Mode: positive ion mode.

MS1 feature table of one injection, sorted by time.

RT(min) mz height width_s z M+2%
0.07 128.952 4.0e1 24 - -
0.07 142.966 1.5e1 7 - -
0.08 208.937 6.1e0 4 - -
0.16 135.948 1.3e1 6 - -
0.16 102.090 1.2e1 12 - -
0.16 156.973 7.3e0 5 - -
0.20 114.968 1.2e1 7 - -
0.20 106.992 1.0e1 3 - -
0.20 159.967 8.1e0 3 - -
0.21 241.888 9.1e0 4 - -
0.22 186.959 2.6e1 4 - -
0.23 139.968 2.0e1 5 - -
0.23 112.957 1.0e1 3 - -
0.26 135.948 1.2e1 3 - -
0.28 241.883 8.1e0 3 - -
0.29 258.887 1.1e1 6 - -
0.29 159.969 9.1e0 4 - -
0.30 163.937 7.1e0 5 - -
0.30 143.959 1.9e1 13 - -
0.30 102.013 1.4e1 5 - -
0.30 156.964 1.1e1 3 - -
0.31 186.954 2.6e1 3 - -
0.32 158.005 1.3e1 3 - -
0.34 142.966 1.3e1 9 - -
0.36 139.965 1.1e1 7 - -
0.39 146.945 8.1e0 4 - -
0.40 118.947 1.4e1 3 - -
0.41 158.002 1.5e1 7 - -
0.41 142.961 1.7e1 7 - -
0.42 117.933 2.2e1 7 - -
0.44 135.947 1.7e1 9 - -
0.46 100.935 7.7e0 8 - -
0.49 107.951 1.3e1 5 - -
0.49 102.014 1.0e1 8 - -
0.49 139.026 8.1e0 3 - -
0.52 106.993 7.1e0 5 - -
0.52 163.941 6.1e0 5 - -
0.52 143.961 2.2e1 7 - -
0.55 186.961 2.2e1 7 - -
0.55 135.945 1.7e1 9 - -
0.57 118.946 1.6e1 6 - -
0.57 107.953 1.3e1 3 - -
0.57 241.884 9.1e0 15 - -
0.59 146.936 8.1e0 4 - -
0.60 158.964 5.4e1 6 - -
0.61 117.936 2.2e1 7 - -
0.62 130.969 3.8e1 6 1 -
0.62 145.938 2.8e1 6 - -
0.62 186.956 2.1e1 6 - -
0.62 139.970 1.5e1 5 - -
0.63 113.965 5.4e1 13 - -
0.63 102.018 1.0e1 5 - -
0.63 102.088 8.1e0 4 - -
0.63 184.982 6.9e0 5 - -
0.65 258.882 1.2e1 5 - -
0.66 145.930 2.4e1 4 - -
0.66 139.027 7.1e0 4 - -
0.68 129.139 1.9e1 4 - -
0.70 100.025 4.5e1 4 - -
0.70 525.900 4.4e1 3 - -
0.70 569.836 1.8e1 3 - -
0.70 151.952 1.7e1 3 - -
0.71 442.872 5.2e1 3 - -
0.71 296.942 5.1e1 3 - -
0.71 123.041 4.7e1 4 - -
0.71 613.875 4.5e1 3 - -
0.71 117.946 3.5e1 4 - -
0.71 497.906 3.2e1 3 - -
0.71 757.837 3.0e1 3 - -
0.71 149.955 2.3e1 5 - -
0.71 816.772 1.7e1 5 - -
0.71 867.818 1.2e1 3 - -
0.71 931.775 1.1e1 3 - -
0.72 528.879 5.3e1 2 - -
0.72 612.886 4.7e1 3 - -
0.72 556.847 3.7e1 4 - -
0.72 245.866 3.7e1 3 - -
0.72 483.853 3.6e1 3 - -
0.72 285.899 3.5e1 3 - -
0.72 611.879 3.5e1 3 - -
0.72 105.005 3.3e1 3 - -
0.72 484.846 3.0e1 4 - -
0.72 399.829 2.5e1 3 - -
0.72 817.748 1.8e1 3 - -
0.72 156.016 1.7e1 4 - -
0.73 152.041 2.4e1 3 - -
0.73 153.035 2.3e1 4 - -
0.73 203.978 2.0e1 3 - -
0.73 485.819 1.8e1 4 - -
0.74 358.848 1.5e1 3 - -
0.74 131.129 2.2e1 2 - -
0.79 1214.415 5.6e1 2 - -
0.79 210.883 5.5e1 2 - -
0.79 1080.473 5.4e1 3 - -
0.79 1412.319 4.2e1 3 - -
0.83 133.062 5.2e1 3 - -
0.84 131.054 5.3e1 4 - -
0.87 252.971 2.0e1 3 - -
0.87 176.889 1.6e1 3 - -
0.87 458.877 1.2e1 3 - -
0.90 249.039 5.4e1 4 - -
0.92 265.016 5.0e1 4 - -
0.94 109.028 5.1e1 2 - -
0.94 112.052 4.4e1 4 - -
0.94 867.777 3.1e1 3 - -
0.94 1126.314 2.0e1 3 - -
0.95 1227.355 5.2e1 3 - -
0.95 146.088 4.2e1 4 - -
0.95 360.154 3.8e1 4 - -
0.95 900.196 3.6e1 3 - -
0.95 115.041 3.2e1 4 - -
0.95 189.038 3.2e1 4 - -
0.96 134.043 5.1e1 6 - -
0.96 1749.530 5.1e1 3 - -
0.96 558.084 5.0e1 4 - -
0.96 525.664 4.6e1 3 - -
0.96 381.550 4.2e1 3 - -
0.96 475.175 3.3e1 6 - -
0.96 305.135 2.4e1 5 - -
0.96 696.207 5.5e1 3 - -
0.96 414.043 3.0e1 3 - -
0.96 354.109 2.9e1 5 - -
0.97 322.082 3.4e1 4 - -
0.97 644.153 1.9e1 4 - -
0.98 1201.218 5.1e1 5 - -
0.98 874.083 3.9e1 4 - -
0.98 385.097 2.8e1 4 - -
0.98 1217.194 1.8e1 3 - -
0.99 138.058 2.7e1 5 - -
0.99 553.059 2.6e1 4 - -
0.99 382.884 1.7e1 4 - -
1.00 531.065 3.4e1 3 - -
1.00 1239.200 3.0e1 3 - -
1.00 499.107 2.9e1 5 1 -
1.00 861.096 2.9e1 5 - -
1.00 1559.275 1.4e1 4 - -
1.00 800.116 9.3e0 5 - -
1.00 225.009 9.1e0 4 - -
1.01 247.043 5.5e1 8 - -
1.01 776.107 3.7e1 5 - -
1.01 518.997 2.4e1 5 - -
1.01 494.008 2.4e1 3 - -
1.01 839.127 2.2e1 4 - -
1.01 455.013 2.1e1 6 - -
1.01 740.166 1.9e1 7 - -
1.01 518.003 1.7e1 3 - -
1.01 897.058 1.2e1 4 - -
1.02 143.035 1.2e1 5 - -
1.03 385.086 1.9e1 3 - -
1.03 491.181 1.6e1 4 - -
1.03 360.158 1.1e1 6 - -
1.04 138.053 2.3e1 5 - -
1.04 189.034 1.8e1 3 - -
1.04 1203.222 1.3e1 3 - -
1.04 229.163 1.2e1 5 - -
1.05 275.992 5.3e1 9 - -
1.05 740.153 2.2e1 3 - -
1.05 656.050 8.1e0 4 - -
1.06 367.071 9.6e0 4 - -
1.06 565.056 7.1e0 4 - -
1.07 435.011 1.8e1 5 - -
1.07 487.037 1.4e1 3 - -
1.07 102.057 1.7e1 9 - -
1.08 157.012 2.8e1 10 - -
1.09 134.047 2.3e1 6 - -
1.10 134.043 2.0e1 3 - -
1.10 322.974 1.7e1 5 - -
1.11 148.059 4.4e1 5 - -
1.11 145.053 1.6e1 6 - -
1.11 130.966 1.3e1 8 - -
1.11 131.053 1.1e1 4 - -
1.11 776.110 8.1e0 4 - -
1.12 113.961 1.9e1 5 - -
1.13 277.968 5.5e1 3 - -
1.13 543.129 3.3e1 4 - -
1.13 189.038 1.6e1 5 - -
1.13 365.002 6.8e0 6 - -
1.14 265.017 1.4e1 4 - -
1.15 147.076 3.4e1 3 - -
1.16 247.040 3.6e1 6 - -
1.16 363.002 2.7e1 7 - -
1.16 384.080 1.3e1 4 - -
1.16 133.054 1.0e1 3 - -
1.18 115.039 1.6e1 4 - -
1.18 259.962 1.4e1 7 - -
1.18 114.970 1.0e1 5 - -
1.18 365.104 4.4e1 6 - -
1.18 383.081 4.2e1 4 - -
1.18 113.967 2.6e1 5 - -
1.18 397.035 1.4e1 3 - -
1.19 325.038 4.2e1 5 - -
1.19 275.991 3.9e1 5 - -
1.19 244.985 9.1e0 3 - -
1.20 147.072 2.4e1 3 - -
1.20 158.964 2.2e1 5 - -
1.21 134.044 1.3e1 4 - -
1.21 433.010 8.1e0 5 - -
1.22 242.992 3.8e1 12 - -
1.22 837.116 9.1e0 4 - -
1.22 385.073 7.1e0 3 - -
